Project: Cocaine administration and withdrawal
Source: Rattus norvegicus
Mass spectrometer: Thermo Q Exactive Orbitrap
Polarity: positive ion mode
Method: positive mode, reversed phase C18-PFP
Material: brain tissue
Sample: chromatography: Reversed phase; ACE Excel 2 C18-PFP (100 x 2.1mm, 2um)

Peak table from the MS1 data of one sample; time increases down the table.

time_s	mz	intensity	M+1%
238	865.0	2.9e4	65
238	535.9	8.0e4	-
238	516.3	7.1e4	-
238	317.2	5.3e4	-
238	318.2	5.3e4	-
238	836.0	3.6e4	58
238	986.4	3.0e4	-
238	844.0	2.9e4	-
238	824.3	2.8e4	-
239	830.6	1.2e5	-
239	890.8	3.3e4	-
239	792.1	3.2e4	-
239	938.1	3.0e4	-
239	203.1	6.3e4	-
239	305.1	4.9e4	-
239	225.1	3.0e4	-
240	546.8	9.3e4	-
240	548.5	4.5e4	-
240	940.2	3.4e4	-
240	498.4	3.3e4	-
240	538.3	5.0e4	-
240	557.8	5.0e4	-
240	242.1	4.8e4	-
240	812.4	3.8e4	-
240	791.6	3.7e4	-
240	741.1	3.5e4	-
240	740.0	3.3e4	-
241	95.4	8.8e4	-
241	878.1	4.3e4	-
241	743.1	4.1e4	-
241	744.2	3.3e4	53
241	795.7	3.0e4	-
241	947.9	2.9e4	-
241	775.9	9.9e4	36
241	298.2	8.7e4	-
241	790.0	8.1e4	41
241	768.9	7.3e4	-
241	722.7	5.7e4	-
241	803.8	5.5e4	-
241	728.1	4.6e4	-
241	874.0	4.1e4	-
241	786.9	3.6e4	-
241	782.7	3.5e4	-
241	730.1	3.5e4	-
241	836.5	3.0e4	-
241	315.2	2.9e4	-
242	775.4	7.5e4	-
242	841.1	4.7e4	-
242	926.1	4.3e4	-
242	340.3	4.2e4	37
242	299.2	4.2e4	-
242	786.5	4.0e4	79
242	967.7	3.9e4	-
242	874.6	3.8e4	-
242	783.6	3.3e4	-
242	981.5	3.0e4	-
242	812.5	7.6e4	39
242	101.2	3.9e4	-
242	961.6	3.7e4	66
243	560.2	4.6e4	-
243	391.0	4.3e4	28
243	916.6	3.7e4	71
243	969.7	3.5e4	91
243	907.6	3.4e4	-
243	952.6	3.4e4	-
243	392.7	2.8e4	-
243	957.3	6.8e4	43
243	568.7	4.8e4	-
243	901.6	3.8e4	-
243	764.6	3.5e4	-
243	334.3	3.4e4	35
243	900.7	3.4e4	-
243	934.0	5.5e4	-
243	952.2	4.1e4	-
244	928.4	5.8e4	93
244	951.7	3.4e4	-
244	955.5	3.2e4	-
244	939.8	9.3e4	92
244	726.0	6.4e4	-
244	996.7	5.3e4	44
244	718.2	5.1e4	30
244	380.3	3.9e4	32
244	717.4	3.9e4	-
244	946.1	3.1e4	-
244	388.5	3.1e4	-
245	949.0	1.1e5	-
245	940.1	8.0e4	-
245	405.7	7.9e4	-
245	591.0	7.2e4	41
245	934.8	4.4e4	66
245	582.3	3.1e4	-
245	407.2	3.1e4	41
245	982.8	3.0e4	-
245	971.2	2.9e4	-
245	972.2	3.6e4	-
245	911.9	3.0e4	-
245	922.4	3.0e4	-
246	991.4	8.9e4	67
246	920.3	5.3e4	68
246	363.1	5.1e4	36
246	959.4	4.1e4	-
246	673.6	2.8e4	-
246	992.1	7.2e4	68
246	983.1	6.5e4	77
246	119.1	6.1e4	-
246	300.2	5.9e4	-
246	362.0	3.8e4	-
246	301.3	3.7e4	-
246	682.7	3.6e4	56
246	420.3	1.1e5	17
246	129.2	8.6e4	-
246	161.1	8.3e4	-
246	624.0	3.7e4	-
246	614.3	3.5e4	-
246	409.0	3.3e4	-
246	973.0	3.0e4	-
246	403.3	2.9e4	-
247	861.7	4.2e4	56
247	303.3	3.2e4	-
247	840.7	9.5e4	49
247	846.1	9.2e4	65
247	326.1	5.7e4	-
247	206.9	5.4e4	-
247	848.9	3.1e4	-
248	194.2	6.8e4	-
248	841.1	6.6e4	-
248	360.2	4.5e4	-
248	331.2	4.0e4	-
248	925.6	3.6e4	-
248	840.3	3.6e4	-
248	956.3	3.5e4	60
248	86.5	3.3e4	-
248	908.4	9.7e4	-
248	646.0	3.9e4	40
248	813.0	3.9e4	-
248	751.3	3.6e4	-
248	745.4	3.5e4	-
248	430.5	3.4e4	-
248	278.1	3.4e4	-
248	304.0	3.2e4	-
248	855.8	3.1e4	-
249	435.1	1.1e5	-
249	429.5	4.4e4	-
249	912.9	4.2e4	90
249	635.2	4.1e4	57
249	423.7	3.8e4	-
249	975.4	3.5e4	50
249	915.5	3.4e4	-
249	873.5	3.3e4	-
249	436.9	2.8e4	-
249	832.1	1.2e5	21
249	308.2	5.0e4	-
249	823.5	4.8e4	-
249	834.6	4.8e4	48
249	894.9	3.3e4	43
249	880.4	2.9e4	67
249	426.4	1.2e5	28
249	187.0	9.4e4	-
249	173.0	8.4e4	-
249	208.9	4.6e4	-
250	444.1	4.6e4	-
250	438.3	4.0e4	-
250	656.7	3.8e4	39
250	831.6	3.5e4	-
250	735.4	3.1e4	-
250	737.4	2.9e4	-
250	658.2	2.9e4	-
250	432.7	5.3e4	-
250	451.1	4.6e4	-
250	347.2	3.4e4	-
250	908.1	3.2e4	-
251	810.9	1.1e5	52
251	346.3	5.8e4	-
251	450.4	3.2e4	-
251	977.0	2.9e4	-
251	995.7	8.1e4	61
251	298.2	6.4e4	-
251	315.2	5.0e4	-
251	316.1	4.8e4	-
251	950.0	4.5e4	-
251	947.0	4.3e4	-
251	299.2	3.2e4	-
251	923.0	2.9e4	79
252	687.5	1.3e5	-
252	960.7	6.9e4	60
252	466.1	5.6e4	-
252	447.4	5.5e4	-
252	453.1	5.4e4	21
252	806.0	5.3e4	41
252	458.7	4.4e4	-
252	851.8	3.6e4	-
252	891.1	3.5e4	71
252	813.2	3.3e4	-
252	690.0	3.3e4	-
252	679.1	3.2e4	-
252	942.2	3.1e4	-
252	858.1	2.9e4	-
252	968.9	1.1e5	69
252	940.7	8.3e4	76
252	95.1	6.7e4	-
252	929.0	6.0e4	-
252	961.1	5.4e4	48
252	846.5	5.3e4	-
252	852.3	4.9e4	30
252	879.2	4.9e4	-
252	934.5	4.5e4	-
252	977.8	4.3e4	-
252	884.9	3.8e4	-
252	873.9	3.7e4	-
252	820.3	3.6e4	42
252	971.9	3.3e4	-
252	972.6	3.0e4	-
253	224.1	5.7e4	-
253	945.6	4.3e4	67
253	950.5	4.3e4	-
253	994.1	3.7e4	-
253	949.3	3.6e4	-
253	948.4	3.0e4	-
253	473.4	6.5e4	44
253	467.6	6.4e4	-
253	710.4	6.4e4	37
253	864.4	5.8e4	-
253	480.9	5.4e4	-
253	938.2	5.1e4	-
253	872.0	4.0e4	-
253	300.2	3.9e4	-
253	268.9	3.6e4	-
254	933.1	1.2e5	-
254	709.5	8.6e4	-
254	870.1	8.4e4	-
254	864.9	7.4e4	-
254	461.9	4.7e4	-
254	479.9	4.2e4	-
254	208.3	3.3e4	-
254	286.2	7.7e4	-
254	932.3	7.6e4	-
254	294.3	5.8e4	-
254	287.2	4.4e4	-
254	476.8	6.0e4	-
254	285.3	2.9e4	-
255	731.6	1.2e5	24
255	495.4	6.4e4	39
255	482.4	6.2e4	-
255	488.1	5.8e4	-
255	489.0	5.2e4	-
255	330.1	3.5e4	-
255	730.7	4.3e4	-
255	391.0	3.1e4	-
256	510.2	1.1e5	-
256	502.8	8.0e4	-
256	760.2	3.1e4	65
256	206.0	2.9e4	-
257	204.9	1.1e5	-
257	753.7	7.0e4	41
257	497.3	5.1e4	-
257	828.0	4.0e4	48
257	789.4	3.1e4	-
257	517.3	4.2e4	-
257	841.0	3.9e4	-
257	777.9	3.5e4	47
257	830.7	3.4e4	-
257	920.2	3.3e4	-
257	771.3	3.1e4	64
257	765.2	3.1e4	-
257	941.9	2.9e4	44
257	775.7	7.0e4	-
257	985.2	6.9e4	-
257	916.6	6.5e4	-
257	506.0	5.2e4	18
257	518.9	4.3e4	-
257	980.8	3.9e4	-
257	838.9	3.2e4	-
257	368.3	3.0e4	41
258	987.1	1.2e5	57
258	989.6	6.6e4	-
258	984.2	5.9e4	-
258	524.8	5.8e4	-
258	992.6	5.1e4	-
258	991.4	4.9e4	-
258	997.2	4.4e4	-
258	965.6	3.5e4	-
259	975.0	5.8e4	-
259	983.8	5.3e4	-
259	992.1	4.2e4	-
259	996.2	4.0e4	-
259	998.8	3.0e4	-
259	526.4	9.6e4	-
259	797.4	8.5e4	-
259	539.5	7.7e4	-
259	307.2	7.7e4	18
259	520.7	7.5e4	-
259	324.0	5.9e4	36
259	532.1	5.9e4	-
259	178.0	3.5e4	-
259	891.4	2.9e4	-
259	533.2	5.0e4	-
259	948.4	4.8e4	-
260	95.5	1.1e5	-
260	535.2	4.0e4	-
260	356.3	2.9e4	33
260	554.3	1.2e5	-
260	546.8	9.5e4	47
260	541.3	8.2e4	-
260	819.9	4.4e4	-
260	773.9	4.1e4	-
260	960.2	3.3e4	-
261	953.8	6.9e4	-
261	933.1	5.2e4	-
261	851.3	4.9e4	35
261	999.7	4.3e4	-
261	943.4	4.1e4	-
261	858.3	3.9e4	-
261	952.6	3.1e4	92
261	90.2	1.3e5	-
261	968.1	8.9e4	-
261	568.8	7.9e4	-
261	938.4	5.4e4	-
261	780.0	4.9e4	-
261	562.4	4.7e4	-
261	903.3	4.4e4	-
261	969.7	2.9e4	-
261	959.4	2.8e4	-
261	233.2	2.8e4	-
261	561.4	7.3e4	-
261	954.7	6.8e4	-
261	932.8	6.5e4	-
261	555.7	5.8e4	-
261	550.0	4.7e4	26
261	562.8	4.1e4	-
261	841.5	3.1e4	-
262	927.1	4.1e4	-
262	569.3	3.6e4	-
262	570.5	8.0e4	-
262	576.2	7.3e4	-
262	564.7	4.9e4	-
262	865.3	4.9e4	-
262	117.2	3.7e4	-
262	890.8	3.4e4	-
262	144.3	3.2e4	-
262	228.1	2.9e4	-
263	206.2	5.2e4	-
263	577.2	4.9e4	29
263	964.4	4.2e4	-
263	864.3	3.6e4	-
263	859.5	3.3e4	-
263	571.1	2.8e4	-
263	915.0	8.9e4	-
263	781.8	5.0e4	-
263	175.0	4.5e4	-
263	872.5	3.5e4	-
264	988.1	7.3e4	-
264	597.1	7.2e4	-
264	579.6	7.1e4	-
264	590.9	6.8e4	37
264	987.5	6.7e4	-
264	452.2	6.3e4	39
264	598.2	6.2e4	22
264	929.5	5.7e4	-
264	585.2	5.4e4	-
264	928.4	5.0e4	-
264	231.0	4.7e4	-
264	942.2	3.7e4	-
264	990.1	3.6e4	-
264	932.1	3.4e4	-
264	920.0	1.3e5	-
264	454.3	9.3e4	31
264	242.1	9.0e4	-
264	922.0	7.3e4	-
264	922.8	7.0e4	-
264	916.5	6.1e4	-
264	976.4	5.6e4	-
264	933.9	5.0e4	65
264	770.5	4.5e4	51
264	860.1	3.8e4	-
264	854.8	3.8e4	-
264	866.0	3.4e4	57
264	926.6	3.3e4	-
264	746.7	3.2e4	-
264	827.3	3.1e4	-
264	592.3	3.1e4	-
264	924.4	3.1e4	33
264	930.2	3.0e4	65
264	450.2	2.9e4	-
265	599.9	8.1e4	12
265	463.0	7.6e4	-
265	605.3	6.3e4	-
265	909.5	6.1e4	-
265	996.9	5.5e4	-
265	155.1	5.2e4	-
265	963.2	4.6e4	-
265	699.8	4.5e4	-
265	464.2	4.3e4	-
265	330.1	4.2e4	-
265	843.6	4.1e4	-
265	86.6	3.5e4	-
265	347.3	3.5e4	-
265	833.0	3.4e4	-
265	449.4	3.3e4	-
265	881.6	3.0e4	-
265	759.9	2.9e4	-
